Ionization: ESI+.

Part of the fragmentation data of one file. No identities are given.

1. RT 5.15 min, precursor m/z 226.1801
[226.1802,100]

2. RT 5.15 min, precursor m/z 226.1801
[60.5840,17]
[68.0276,16]
[72.4351,47]
[78.4632,16]
[96.9440,100]
[104.4644,15]

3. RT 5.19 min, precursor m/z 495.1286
[495.1285,100]

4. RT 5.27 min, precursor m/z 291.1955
[287.2012,1]
[291.1957,100]

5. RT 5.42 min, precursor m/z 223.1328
[223.1328,100]

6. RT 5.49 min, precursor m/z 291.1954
[291.1953,100]

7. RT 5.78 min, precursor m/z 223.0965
[223.0966,100]

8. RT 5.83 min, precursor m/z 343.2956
[343.2957,100]

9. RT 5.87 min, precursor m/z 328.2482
[328.2482,100]

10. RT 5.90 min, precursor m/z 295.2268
[295.2267,100]

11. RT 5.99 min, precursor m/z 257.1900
[257.1901,100]

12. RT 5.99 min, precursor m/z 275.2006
[275.2007,100]

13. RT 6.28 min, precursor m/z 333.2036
[333.2036,100]

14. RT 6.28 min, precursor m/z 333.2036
[96.9444,6]
[165.1886,3]
[219.1407,3]
[234.2211,3]
[241.8768,3]
[333.2035,100]

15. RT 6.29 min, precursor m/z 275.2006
[275.2005,100]

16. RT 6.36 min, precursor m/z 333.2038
[333.2038,100]

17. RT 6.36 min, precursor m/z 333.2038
[96.9433,9]
[225.1156,4]
[247.1241,5]
[333.2034,100]

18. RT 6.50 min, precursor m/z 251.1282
[251.1281,100]

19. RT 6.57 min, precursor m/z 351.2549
[351.2549,100]

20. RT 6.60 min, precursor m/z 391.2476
[391.2481,100]

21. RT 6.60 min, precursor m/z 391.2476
[79.9530,3]
[96.9444,17]
[114.9729,3]
[149.0245,10]
[391.2474,100]

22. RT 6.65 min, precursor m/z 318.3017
[318.3021,100]

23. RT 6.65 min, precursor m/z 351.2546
[351.2556,100]

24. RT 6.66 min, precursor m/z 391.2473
[391.2481,100]

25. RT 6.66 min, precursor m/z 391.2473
[65.0050,3]
[96.9438,15]
[135.0901,3]
[149.0240,11]
[230.8829,3]
[241.8927,3]
[391.2478,100]

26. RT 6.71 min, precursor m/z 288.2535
[288.2537,100]

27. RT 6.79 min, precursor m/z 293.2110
[293.2110,100]

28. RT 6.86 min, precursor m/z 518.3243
[518.3243,100]

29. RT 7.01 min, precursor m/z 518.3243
[518.3242,100]

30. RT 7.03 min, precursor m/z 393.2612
[393.2608,100]

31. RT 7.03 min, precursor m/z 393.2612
[79.9299,3]
[85.1197,3]
[96.9413,5]
[316.0928,4]
[393.2606,100]

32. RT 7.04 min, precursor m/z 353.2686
[353.2686,100]

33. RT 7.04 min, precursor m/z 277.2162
[277.2165,100]

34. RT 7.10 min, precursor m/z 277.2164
[277.2164,100]

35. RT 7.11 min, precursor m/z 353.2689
[353.2691,100]

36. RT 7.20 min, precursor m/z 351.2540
[351.2548,100]

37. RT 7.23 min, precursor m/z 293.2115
[293.2115,100]

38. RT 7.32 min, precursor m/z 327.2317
[327.2313,100]

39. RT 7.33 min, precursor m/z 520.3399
[520.3398,100]

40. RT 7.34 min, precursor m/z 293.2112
[293.2110,100]

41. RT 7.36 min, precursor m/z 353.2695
[353.2699,100]

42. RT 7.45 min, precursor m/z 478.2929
[478.2932,100]

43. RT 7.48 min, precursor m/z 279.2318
[279.2316,100]

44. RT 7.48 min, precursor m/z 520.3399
[520.3397,100]

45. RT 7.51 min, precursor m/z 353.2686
[353.2686,100]

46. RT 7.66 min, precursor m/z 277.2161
[277.2159,100]

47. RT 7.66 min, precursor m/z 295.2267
[295.2264,100]

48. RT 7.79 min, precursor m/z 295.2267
[295.2268,100]

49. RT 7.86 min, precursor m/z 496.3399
[496.3399,100]

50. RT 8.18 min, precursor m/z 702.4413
[702.4415,100]

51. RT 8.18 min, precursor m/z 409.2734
[409.2733,100]

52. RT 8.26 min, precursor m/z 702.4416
[702.4420,100]

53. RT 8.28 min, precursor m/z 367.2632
[367.2632,100]

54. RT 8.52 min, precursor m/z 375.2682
[375.2682,100]

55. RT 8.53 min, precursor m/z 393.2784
[391.2843,5]
[393.2787,100]

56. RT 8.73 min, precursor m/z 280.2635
[280.2635,100]

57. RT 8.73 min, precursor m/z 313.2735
[313.2736,100]

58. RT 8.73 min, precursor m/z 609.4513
[609.4514,100]

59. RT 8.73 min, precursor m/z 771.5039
[771.5040,100]

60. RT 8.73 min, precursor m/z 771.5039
[61.0289,51]
[67.0551,50]
[81.0704,72]
[93.0702,56]
[95.0859,77]
[96.9425,100]
[109.1016,64]
[131.0850,44]
[143.0854,69]
[145.1006,50]
[169.1008,57]
[197.1317,46]
[609.4517,71]
[771.4925,44]

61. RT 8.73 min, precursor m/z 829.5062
[829.5068,100]

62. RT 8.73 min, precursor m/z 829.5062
[71.9658,5]
[79.8686,5]
[96.0734,6]
[96.9417,100]
[99.1153,6]
[100.9324,6]
[174.8890,6]
[372.7799,7]
[443.1614,6]
[591.5440,7]
[593.7386,6]
[747.2756,6]

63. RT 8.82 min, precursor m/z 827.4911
[827.4913,100]

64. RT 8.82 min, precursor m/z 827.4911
[96.9450,99]
[251.2764,87]
[301.8597,88]
[501.7200,80]
[692.3249,100]

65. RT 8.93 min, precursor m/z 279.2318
[279.2319,100]

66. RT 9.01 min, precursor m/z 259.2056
[259.2061,100]

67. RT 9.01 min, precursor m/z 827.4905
[827.4922,100]

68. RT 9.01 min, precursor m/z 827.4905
[61.0293,56]
[96.9456,100]
[193.0757,50]
[204.7893,46]
[235.1594,47]
[394.9897,50]
[448.0439,53]
[449.4147,60]
[566.6474,55]

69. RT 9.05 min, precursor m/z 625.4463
[625.4460,100]

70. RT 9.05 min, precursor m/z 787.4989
[787.4985,100]

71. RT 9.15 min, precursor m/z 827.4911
[827.4900,100]

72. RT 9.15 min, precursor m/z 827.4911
[95.6544,54]
[96.9445,100]
[116.8026,49]
[149.5941,49]
[160.5549,53]
[488.7024,57]

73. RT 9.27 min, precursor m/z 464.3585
[464.3588,100]

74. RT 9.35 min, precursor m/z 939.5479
[939.5491,100]

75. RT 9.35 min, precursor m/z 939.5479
[91.9810,18]
[96.9416,40]
[136.0657,24]
[449.1967,18]
[497.1766,32]
[517.9164,22]
[556.1948,71]
[597.1914,32]
[629.2234,100]
[661.2481,40]
[726.0604,21]
[734.8824,19]

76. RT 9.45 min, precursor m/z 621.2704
[620.2650,1]
[621.2704,100]

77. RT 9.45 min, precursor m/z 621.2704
[96.9403,12]
[96.9455,16]
[100.0209,11]
[154.0912,13]
[470.3197,12]
[477.2097,15]
[533.2562,12]
[600.6346,13]
[621.2711,100]

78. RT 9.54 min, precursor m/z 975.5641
[975.5644,100]

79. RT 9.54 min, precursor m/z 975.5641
[71.9755,66]
[96.9419,58]
[242.0616,50]
[250.8165,56]
[413.6897,51]
[681.3417,75]
[694.5231,54]
[975.5629,100]

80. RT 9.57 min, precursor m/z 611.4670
[611.4675,100]

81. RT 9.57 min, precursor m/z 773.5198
[773.5204,100]

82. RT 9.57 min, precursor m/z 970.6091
[970.6101,100]

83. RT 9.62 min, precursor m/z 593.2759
[593.2756,100]

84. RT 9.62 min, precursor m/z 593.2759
[96.9441,100]
[136.0862,9]
[143.0283,8]
[261.7823,9]
[430.1011,10]
[437.8394,10]
[533.2529,11]
[593.2719,50]

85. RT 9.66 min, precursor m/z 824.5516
[824.5524,100]

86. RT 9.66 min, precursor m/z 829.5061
[829.5074,100]

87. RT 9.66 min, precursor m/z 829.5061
[67.0549,78]
[96.9417,100]
[98.1023,56]
[102.8655,65]
[109.8887,59]
[129.8686,62]
[181.8594,60]

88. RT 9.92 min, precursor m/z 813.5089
[813.5084,100]

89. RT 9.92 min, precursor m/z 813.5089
[86.0967,22]
[87.1004,19]
[96.9402,82]
[96.9472,57]
[125.0002,18]
[184.0736,100]
[185.0755,19]
[227.8901,17]
[606.0897,16]

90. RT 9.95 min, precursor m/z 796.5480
[796.5484,100]

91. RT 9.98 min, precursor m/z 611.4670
[611.4675,100]
